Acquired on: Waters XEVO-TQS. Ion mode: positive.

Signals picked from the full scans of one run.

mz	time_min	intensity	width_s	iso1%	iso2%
182.676	8.32	3.5e6	5	-	-
158.661	8.32	3.4e6	25	-	-
282.956	8.32	3.1e6	4	-	-
610.327	8.34	4.9e6	11	-	-
299.412	8.34	4.9e6	29	-	-
138.681	8.34	4.7e6	65	-	-
144.509	8.34	4.7e6	8	-	-
138.553	8.34	4.1e6	26	-	-
283.084	8.34	4.1e6	32	-	-
160.903	8.34	3.8e6	10	-	-
183.701	8.34	3.7e6	6	-	-
55.616	8.34	3.5e6	9	-	-
298.516	8.34	3.2e6	5	-	-
281.547	8.35	4.2e6	33	-	-
172.750	8.37	4.6e6	31	-	-
226.093	8.37	3.8e6	5	-	-
116.074	8.37	3.4e6	12	-	-
166.987	8.39	5.6e6	109	-	-
160.967	8.39	2.9e6	8	-	-
182.868	8.40	5.2e6	31	-	-
166.282	8.40	5.0e6	151	-	-
165.770	8.40	4.7e6	44	-	-
124.208	8.40	3.7e6	9	-	-
123.951	8.40	3.5e6	13	-	-
225.453	8.42	4.7e6	47	-	-
166.730	8.42	4.6e6	11	-	-
166.346	8.42	3.7e6	39	-	-
123.631	8.42	3.6e6	8	-	-
224.428	8.44	5.8e6	58	-	-
55.873	8.44	4.6e6	41	-	-
181.780	8.44	3.9e6	20	-	-
606.870	8.44	3.0e6	9	-	-
129.587	8.45	5.3e6	19	-	-
183.316	8.45	4.5e6	35	-	-
216.936	8.45	4.0e6	10	-	-
121.774	8.45	3.2e6	5	-	-
142.844	8.45	2.8e6	12	-	-
144.637	8.47	4.6e6	38	-	-
158.918	8.47	4.0e6	8	-	-
280.523	8.47	3.7e6	7	-	-
182.676	8.47	3.3e6	7	-	-
111.015	8.49	4.7e6	16	-	-
167.307	8.49	4.4e6	17	-	-
282.828	8.49	3.9e6	7	-	-
115.818	8.49	3.3e6	9	-	-
148.735	8.51	4.6e6	8	-	-
606.806	8.51	4.5e6	7	-	-
329.251	8.51	4.3e6	22	-	-
327.010	8.51	3.9e6	4	-	-
345.259	8.51	3.1e6	9	-	-
324.641	8.52	5.4e6	20	-	-
127.986	8.52	5.0e6	59	-	-
127.922	8.52	5.0e6	32	-	-
323.745	8.52	4.9e6	29	-	-
130.548	8.52	4.7e6	16	-	-
177.041	8.52	4.2e6	26	-	-
115.946	8.52	4.2e6	7	-	-
110.823	8.52	4.0e6	7	-	-
115.882	8.52	3.9e6	8	-	-
122.158	8.52	3.5e6	7	-	-
127.730	8.54	4.8e6	15	-	-
177.169	8.54	4.1e6	13	-	-
323.809	8.56	5.7e6	37	-	-
299.476	8.56	4.5e6	11	-	-
184.341	8.56	4.0e6	7	-	-
55.616	8.56	3.8e6	8	-	-
128.306	8.56	3.8e6	17	-	-
299.220	8.57	5.8e6	81	-	-
298.644	8.57	5.3e6	60	-	-
145.021	8.57	5.0e6	107	-	-
127.858	8.57	5.0e6	25	-	-
142.908	8.57	4.7e6	23	-	-
124.015	8.57	4.3e6	7	-	-
118.444	8.57	4.0e6	10	-	-
123.823	8.57	3.9e6	37	-	-
606.934	8.57	2.9e6	7	-	-
298.516	8.59	4.9e6	18	-	-
158.854	8.59	4.6e6	49	-	-
124.272	8.59	4.5e6	14	-	-
329.187	8.59	4.4e6	33	-	-
121.070	8.59	4.2e6	11	-	-
55.745	8.59	4.1e6	37	-	-
283.020	8.59	4.0e6	25	-	-
217.256	8.59	3.8e6	8	-	-
225.517	8.59	3.6e6	6	-	-
142.715	8.59	3.4e6	9	-	-
120.941	8.59	3.4e6	12	-	-
298.708	8.61	5.6e6	77	-	-
149.248	8.61	5.5e6	18	-	-
280.651	8.61	5.4e6	45	-	-
148.991	8.61	5.3e6	54	-	-
298.580	8.61	5.2e6	48	-	-
299.348	8.61	4.8e6	63	-	-
157.509	8.61	3.9e6	14	-	-
227.502	8.61	3.9e6	14	-	-
329.315	8.61	3.7e6	12	-	-
148.607	8.62	5.2e6	11	-	-
116.074	8.62	4.1e6	9	-	-
158.277	8.62	4.0e6	13	-	-
148.543	8.62	4.0e6	10	-	-
149.120	8.64	5.9e6	60	-	-
297.876	8.64	5.6e6	65	-	-
148.863	8.64	5.2e6	111	-	-
282.892	8.64	5.0e6	54	-	-
177.233	8.64	4.7e6	8	-	-
56.129	8.64	4.1e6	34	-	-
148.671	8.66	6.0e6	11	-	-
298.004	8.66	5.9e6	69	-	-
329.123	8.66	5.0e6	43	-	-
149.184	8.66	4.7e6	55	-	-
140.474	8.66	3.5e6	7	-	-
281.547	8.67	5.9e6	20	-	-
283.148	8.67	4.4e6	47	-	-
298.836	8.69	5.6e6	76	-	-
166.794	8.69	5.4e6	73	-	-
116.010	8.69	4.6e6	13	-	-
282.700	8.69	4.4e6	8	-	-
144.701	8.69	4.3e6	22	-	-
167.371	8.69	4.1e6	15	-	-
165.578	8.69	3.8e6	9	-	-
182.612	8.69	3.7e6	7	-	-
345.003	8.69	3.5e6	14	-	-
324.513	8.71	5.8e6	44	-	-
124.144	8.71	5.1e6	19	-	-
127.794	8.71	4.9e6	12	-	-
123.887	8.71	4.4e6	23	-	-
144.765	8.71	4.4e6	41	-	-
55.681	8.71	4.1e6	17	-	-
645.796	8.71	3.9e6	8	-	-
145.021	8.72	5.0e6	39	-	-
158.918	8.72	4.1e6	9	-	-
297.940	8.74	5.6e6	80	-	-
345.067	8.74	4.6e6	34	-	-
299.476	8.74	3.7e6	13	-	-
283.212	8.77	5.3e6	54	-	-
160.967	8.77	4.7e6	29	-	-
282.764	8.77	4.2e6	19	-	-
144.509	8.77	3.7e6	9	-	-
283.020	8.77	3.7e6	13	-	-
159.046	8.79	4.9e6	39	-	-
282.828	8.79	3.8e6	13	-	-
183.188	8.81	4.6e6	21	-	-
645.988	8.81	4.4e6	11	-	-
144.957	8.82	5.8e6	150	-	-
165.834	8.82	5.1e6	127	-	-
158.277	8.82	4.4e6	18	-	-
345.131	8.82	4.1e6	22	-	-
610.839	8.82	3.8e6	6	-	-
181.716	8.82	3.5e6	5	-	-
297.812	8.84	5.7e6	65	-	-
298.772	8.84	5.6e6	63	-	-
324.577	8.84	5.3e6	30	-	-
226.670	8.84	5.1e6	10	-	-
329.251	8.84	4.4e6	12	-	-
172.814	8.84	4.4e6	12	-	-
157.509	8.84	4.2e6	27	-	-
56.193	8.86	5.6e6	26	-	-
173.070	8.86	5.1e6	55	-	-
158.982	8.86	4.8e6	26	-	-
184.341	8.86	4.5e6	20	-	-
121.134	8.86	3.9e6	11	-	-
166.666	8.87	4.4e6	25	-	-
166.730	8.87	4.3e6	6	-	-
645.796	8.89	4.9e6	21	-	-
153.026	8.89	4.9e6	17	-	-
56.129	8.89	4.5e6	6	-	-
55.681	8.89	4.4e6	6	-	-
329.059	8.91	5.8e6	36	-	-
153.218	8.91	5.6e6	15	-	-
278.666	8.91	5.4e6	19	-	-
646.180	8.91	4.8e6	21	-	-
173.006	8.91	4.0e6	15	-	-
281.611	8.91	3.8e6	10	-	-
152.962	8.91	3.6e6	7	-	-
116.010	8.91	3.4e6	7	-	-
153.154	8.92	5.5e6	9	-	-
139.321	8.92	4.9e6	12	-	-
148.671	8.92	4.1e6	25	-	-
177.297	8.94	5.4e6	40	-	-
277.065	8.94	4.7e6	9	-	-
608.727	8.96	6.0e6	65	-	-
153.090	8.96	5.5e6	16	-	-
606.998	8.96	4.9e6	29	-	-
172.750	8.96	4.6e6	5	-	-
182.868	8.96	3.7e6	12	-	-
283.148	8.96	3.7e6	5	-	-
173.326	8.97	5.3e6	18	-	-
299.412	8.97	5.1e6	14	-	-
241.398	8.97	5.1e6	30	-	-
646.244	8.97	4.7e6	19	-	-
149.248	8.97	4.6e6	21	-	-
607.126	8.97	4.4e6	5	-	-
645.924	8.97	4.4e6	16	-	-
198.686	8.97	4.3e6	29	-	-
158.726	8.97	4.3e6	29	-	-
283.276	8.99	5.6e6	16	-	-
176.849	8.99	5.1e6	65	-	-
128.178	8.99	4.9e6	15	-	-
138.617	8.99	4.6e6	21	-	-
172.814	8.99	4.6e6	13	-	-
283.020	8.99	4.5e6	5	-	-
144.573	8.99	4.3e6	28	-	-
344.939	8.99	4.3e6	11	-	-
298.260	8.99	3.7e6	8	-	-
646.052	9.01	4.4e6	35	-	-
115.818	9.01	4.2e6	10	-	-
172.878	9.01	4.1e6	11	-	-
121.262	9.01	4.0e6	19	-	-
120.877	9.01	3.9e6	10	-	-
165.578	9.01	3.7e6	7	-	-
345.131	9.02	5.6e6	21	-	-
345.259	9.02	5.5e6	42	-	-
145.149	9.02	4.9e6	37	-	-
645.988	9.02	4.7e6	17	-	-
276.873	9.02	4.5e6	9	-	-
345.195	9.02	4.5e6	25	-	-
646.436	9.02	4.3e6	16	-	-
282.956	9.02	4.1e6	31	-	-
120.813	9.02	3.5e6	12	-	-
240.629	9.02	3.3e6	8	-	-
220.650	9.04	5.8e6	12	-	-
176.977	9.04	5.8e6	54	-	-
177.041	9.04	5.3e6	60	-	-
115.882	9.04	4.5e6	12	-	-
158.854	9.04	3.9e6	11	-	-
128.306	9.06	5.1e6	22	-	-
181.523	9.06	5.0e6	14	-	-
127.922	9.06	4.9e6	38	-	-
124.015	9.06	4.3e6	11	-	-
610.775	9.07	4.6e6	41	-	-
345.003	9.07	4.6e6	26	-	-
646.564	9.07	4.5e6	8	-	-
283.340	9.07	4.4e6	38	-	-
176.721	9.07	4.1e6	25	-	-
144.701	9.07	3.8e6	13	-	-
159.238	9.07	3.6e6	6	-	-
241.078	9.09	6.0e6	32	-	-
120.749	9.09	3.8e6	7	-	-
181.780	9.09	3.6e6	5	-	-
277.193	9.11	5.4e6	25	-	-
177.233	9.11	5.2e6	48	-	-
606.934	9.11	5.1e6	54	-	-
278.602	9.11	4.8e6	7	-	-
278.666	9.11	4.6e6	11	-	-
121.134	9.11	4.4e6	12	-	-
124.144	9.11	3.9e6	8	-	-
646.116	9.12	5.2e6	17	-	-
276.809	9.12	4.8e6	6	-	-
144.637	9.12	4.6e6	24	-	-
281.483	9.14	5.7e6	81	-	-
276.937	9.14	4.3e6	19	-	-
327.138	9.14	4.0e6	12	-	-
198.622	9.14	3.3e6	12	-	-
345.387	9.14	3.1e6	10	-	-
241.014	9.16	5.4e6	36	-	-
144.893	9.16	5.0e6	37	-	-
277.321	9.16	4.8e6	18	-	-
182.548	9.16	4.3e6	11	-	-
277.449	9.16	4.0e6	12	-	-
183.893	9.16	4.0e6	18	-	-
121.966	9.16	3.7e6	7	-	-
282.892	9.16	3.6e6	11	-	-
241.334	9.17	5.4e6	35	-	-
123.887	9.17	4.5e6	11	-	-
182.484	9.19	4.9e6	9	-	-
144.829	9.19	4.8e6	57	-	-
59.395	9.19	4.5e6	44	-	-
121.070	9.19	4.2e6	32	-	-
327.010	9.19	3.8e6	11	-	-
172.750	9.21	4.8e6	11	-	-
55.809	9.21	4.8e6	23	-	-
148.607	9.21	4.5e6	7	-	-
326.882	9.21	4.1e6	19	-	-
128.178	9.21	4.0e6	5	-	-
241.142	9.22	6.0e6	38	-	-
277.065	9.22	5.4e6	14	-	-
277.129	9.22	4.9e6	14	-	-
220.650	9.22	4.8e6	6	-	-
176.785	9.22	4.7e6	60	-	-
173.391	9.22	4.5e6	15	-	-
160.903	9.22	4.1e6	20	-	-
283.084	9.22	3.7e6	14	-	-
177.169	9.24	5.3e6	38	-	-
241.462	9.24	4.3e6	20	-	-
299.156	9.24	4.1e6	16	-	-
345.451	9.24	3.7e6	10	-	-
283.276	9.24	3.6e6	11	-	-
172.878	9.26	5.1e6	18	-	-
173.006	9.26	4.3e6	38	-	-
223.724	9.26	4.3e6	14	-	-
56.257	9.26	4.2e6	43	-	-
283.148	9.26	4.1e6	24	-	-
142.780	9.26	3.6e6	12	-	-
606.870	9.27	5.4e6	58	-	-
277.257	9.27	5.0e6	14	-	-
240.693	9.27	4.3e6	31	-	-
148.735	9.27	4.1e6	9	-	-
199.390	9.27	3.7e6	13	-	-
161.287	9.27	3.3e6	13	-	-
240.757	9.29	5.1e6	34	-	-
140.474	9.29	4.6e6	10	-	-
276.873	9.29	4.5e6	6	-	-
172.942	9.29	4.4e6	27	-	-
239.797	9.29	4.0e6	25	-	-
161.031	9.29	3.8e6	18	-	-
216.872	9.29	3.5e6	4	-	-
156.420	9.29	3.1e6	6	-	-
240.117	9.31	4.7e6	16	-	-
240.181	9.31	4.3e6	15	-	-
161.159	9.31	4.0e6	32	-	-
345.195	9.31	3.9e6	16	-	-
223.596	9.31	3.9e6	10	-	-
240.245	9.31	3.8e6	14	-	-
279.498	9.31	3.8e6	7	-	-
158.341	9.31	3.4e6	8	-	-
121.005	9.32	4.5e6	8	-	-
111.207	9.32	4.4e6	7	-	-
240.053	9.32	4.2e6	16	-	-
177.361	9.34	5.3e6	19	-	-
159.238	9.34	5.0e6	10	-	-
145.149	9.34	4.8e6	11	-	-
198.686	9.34	4.5e6	6	-	-
283.020	9.34	4.5e6	8	-	-
158.726	9.34	4.5e6	11	-	-
281.611	9.34	3.9e6	9	-	-
145.213	9.34	3.6e6	19	-	-
240.373	9.36	4.0e6	12	-	-
239.861	9.37	5.4e6	20	-	-
148.799	9.37	4.5e6	6	-	-
139.321	9.37	3.6e6	6	-	-
645.668	9.39	4.4e6	8	-	-
123.823	9.39	4.2e6	15	-	-
224.749	9.39	4.0e6	5	-	-
97.822	9.41	5.1e6	12	-	-
181.523	9.41	4.6e6	8	-	-
55.873	9.41	4.6e6	55	-	-
143.036	9.41	4.3e6	8	-	-
183.701	9.41	4.2e6	22	-	-
97.758	9.41	4.0e6	12	-	-
160.775	9.41	3.7e6	7	-	-
127.794	9.42	4.9e6	35	-	-
122.094	9.42	4.3e6	9	-	-
239.989	9.42	4.2e6	16	-	-
240.437	9.42	4.0e6	11	-	-
282.956	9.42	3.8e6	7	-	-
142.908	9.42	3.8e6	12	-	-
145.085	9.44	5.3e6	40	-	-
239.925	9.44	4.4e6	13	-	-
184.341	9.44	4.1e6	25	-	-
148.991	9.44	3.9e6	22	-	-
173.326	9.44	3.8e6	16	-	-
158.790	9.46	5.9e6	25	-	-
226.734	9.46	5.5e6	52	-	-
226.477	9.46	5.3e6	14	-	-
329.443	9.46	3.6e6	12	-	-
200.222	9.46	3.4e6	11	-	-
224.044	9.46	3.4e6	10	-	-
297.684	9.46	3.3e6	8	-	-
145.021	9.47	4.1e6	7	-	-
157.381	9.47	3.9e6	14	-	-
123.567	9.47	3.1e6	16	-	-
283.212	9.47	2.9e6	10	-	-
227.438	9.49	3.9e6	13	-	-
150.528	9.49	3.4e6	8	-	-
225.709	9.51	6.0e6	25	-	-
226.606	9.51	4.4e6	6	-	-
177.297	9.51	3.4e6	7	-	-
217.064	9.51	3.0e6	8	-	-
226.990	9.52	5.7e6	20	-	-
223.660	9.52	3.6e6	7	-	-
158.341	9.52	3.2e6	6	-	-
176.977	9.52	3.2e6	7	-	-
140.602	9.52	2.7e6	14	-	-
329.315	9.54	5.5e6	62	-	-
123.631	9.54	4.1e6	11	-	-
345.131	9.54	4.1e6	15	-	-
140.986	9.54	3.7e6	13	-	-
297.876	9.54	3.4e6	11	-	-
328.547	9.56	4.9e6	27	-	-
99.295	9.56	4.8e6	9	-	-
173.391	9.56	4.5e6	14	-	-
122.222	9.56	4.1e6	16	-	-
645.219	9.56	4.0e6	5	-	-
226.542	9.56	4.0e6	17	-	-
128.050	9.56	3.7e6	5	-	-
128.242	9.57	5.0e6	9	-	-
173.262	9.57	4.2e6	10	-	-
140.858	9.57	4.2e6	15	-	-
56.257	9.57	3.9e6	8	-	-
149.184	9.57	3.4e6	19	-	-
326.498	9.59	4.8e6	23	-	-
435.860	9.59	3.9e6	9	-	-
127.666	9.59	3.9e6	7	-	-
176.913	9.59	3.4e6	20	-	-
98.526	9.62	4.3e6	15	-	-
98.462	9.62	4.0e6	13	-	-
226.670	9.64	4.6e6	20	-	-
144.701	9.64	3.4e6	7	-	-
225.261	9.64	3.4e6	6	-	-
141.243	9.66	2.8e6	8	-	-
